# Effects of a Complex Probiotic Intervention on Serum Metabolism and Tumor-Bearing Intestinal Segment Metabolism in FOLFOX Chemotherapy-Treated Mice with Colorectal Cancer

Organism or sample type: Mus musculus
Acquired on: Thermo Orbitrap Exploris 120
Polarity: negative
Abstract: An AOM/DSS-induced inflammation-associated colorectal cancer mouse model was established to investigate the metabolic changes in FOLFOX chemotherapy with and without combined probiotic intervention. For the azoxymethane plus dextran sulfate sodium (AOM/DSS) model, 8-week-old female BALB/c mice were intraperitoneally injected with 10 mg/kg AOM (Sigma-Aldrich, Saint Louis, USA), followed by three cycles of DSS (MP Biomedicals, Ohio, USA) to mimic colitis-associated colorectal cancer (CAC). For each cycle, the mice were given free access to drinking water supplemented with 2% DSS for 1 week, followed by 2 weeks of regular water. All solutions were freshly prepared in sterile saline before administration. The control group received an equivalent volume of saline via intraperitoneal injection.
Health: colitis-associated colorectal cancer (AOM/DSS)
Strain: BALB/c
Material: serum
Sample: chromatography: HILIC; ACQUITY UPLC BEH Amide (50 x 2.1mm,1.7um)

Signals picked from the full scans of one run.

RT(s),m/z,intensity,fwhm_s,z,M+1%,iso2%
175,227.128,1.1e5,3,-,-,-
175,245.059,1.1e5,12,-,-,-
175,329.027,1.0e5,3,-,-,-
175,229.002,1.0e5,3,-,-,-
175,446.001,1.0e5,3,-,-,-
175,401.074,8.6e4,3,-,-,-
175,133.014,8.4e4,12,-,-,-
175,642.090,7.1e4,68,-,-,-
175,311.168,6.9e4,3,-,-,-
175,425.109,5.9e4,5,-,-,-
175,102.019,5.4e4,4,-,-,-
176,546.170,1.6e6,3,-,-,-
176,221.066,6.7e5,11,-,-,-
176,326.108,5.1e5,5,-,-,-
176,299.005,3.3e5,3,-,-,-
176,268.066,3.3e5,3,-,-,-
176,267.082,2.7e5,3,-,-,-
176,226.082,2.4e5,6,-,-,-
176,116.035,2.3e5,3,-,-,-
176,88.004,2.0e5,3,-,-,-
176,103.003,2.0e5,10,-,-,-
176,309.064,1.9e5,5,-,-,-
176,105.019,1.7e5,4,-,-,-
176,172.061,1.7e5,6,-,-,-
176,305.247,1.5e5,39,-,-,-
176,147.029,1.4e5,12,-,-,-
176,202.025,1.4e5,11,-,-,-
176,514.100,1.2e5,3,-,-,-
176,220.995,1.2e5,8,-,-,-
176,223.019,1.1e5,4,-,-,-
176,86.024,9.4e4,4,-,-,-
176,222.061,9.2e4,10,-,-,-
176,461.976,8.1e4,3,-,-,-
176,219.006,6.8e4,6,-,-,-
176,135.029,6.3e4,3,-,-,-
176,112.015,6.3e4,3,-,-,-
176,142.014,5.8e4,10,-,-,-
176,415.305,5.7e4,18,-,-,-
176,171.040,5.7e4,16,-,-,-
176,285.082,5.3e4,4,-,-,-
176,326.144,3.9e5,3,-,-,-
176,208.984,3.7e5,4,-,-,-
176,283.028,2.2e5,6,-,-,-
176,304.150,1.8e5,3,-,-,-
176,203.022,1.5e5,25,-,-,-
176,381.007,1.4e5,4,-,-,-
176,185.056,1.1e5,12,-,-,-
176,202.071,9.3e4,12,-,-,-
176,163.024,7.0e4,11,-,-,-
176,374.990,6.6e4,3,-,-,-
176,320.996,5.6e4,4,-,-,-
177,452.081,1.9e5,3,-,-,-
177,119.975,1.3e5,6,-,-,-
177,134.865,1.1e5,4,-,-,-
177,302.072,1.1e5,3,-,-,-
177,122.024,5.4e4,10,-,-,-
177,330.030,3.7e4,3,-,-,-
178,245.113,2.2e5,3,-,-,-
178,304.235,1.9e5,45,-,-,-
178,102.056,1.6e5,4,-,-,-
178,323.134,1.4e5,3,-,-,-
178,229.007,1.3e5,3,-,-,-
178,258.082,1.2e5,3,-,-,-
178,365.088,8.7e4,11,-,-,-
178,314.064,8.2e4,6,-,-,-
178,398.122,7.8e4,4,-,-,-
178,217.082,7.7e4,5,-,-,-
178,204.087,5.9e4,11,-,-,-
178,255.250,4.5e4,4,-,-,-
178,118.992,3.5e4,3,-,-,-
178,437.289,2.6e4,3,-,-,-
179,341.082,8.8e5,4,1,10,-
179,274.060,3.5e5,3,-,-,-
179,267.232,9.8e4,62,-,-,-
179,219.977,6.9e4,3,-,-,-
179,425.123,6.5e4,3,-,-,-
179,117.068,3.9e4,4,-,-,-
179,199.037,4.6e5,3,-,-,-
179,765.917,3.0e5,3,2,71,-
179,735.908,2.5e5,3,-,-,-
179,335.078,7.4e4,7,-,-,-
179,162.982,5.1e4,8,-,-,-
179,337.093,4.1e4,3,-,-,-
179,252.061,3.5e4,3,-,-,-
179,126.904,3.3e4,4,-,-,-
179,157.123,2.5e4,3,-,-,-
180,766.925,4.0e5,2,1,47,-
180,736.915,3.5e5,2,2,81,-
180,162.939,2.8e5,4,-,-,-
180,307.083,2.8e5,4,-,-,-
180,769.949,2.4e5,2,-,-,-
180,739.938,2.1e5,3,-,-,-
180,769.442,9.0e4,3,-,-,-
180,182.988,2.7e4,4,-,-,-
181,528.277,7.9e5,3,-,-,-
181,255.071,5.2e5,3,-,-,-
181,277.072,4.2e5,2,-,-,-
181,180.066,2.5e5,3,-,-,-
181,225.061,1.7e5,3,-,-,-
181,154.036,1.1e5,2,-,-,-
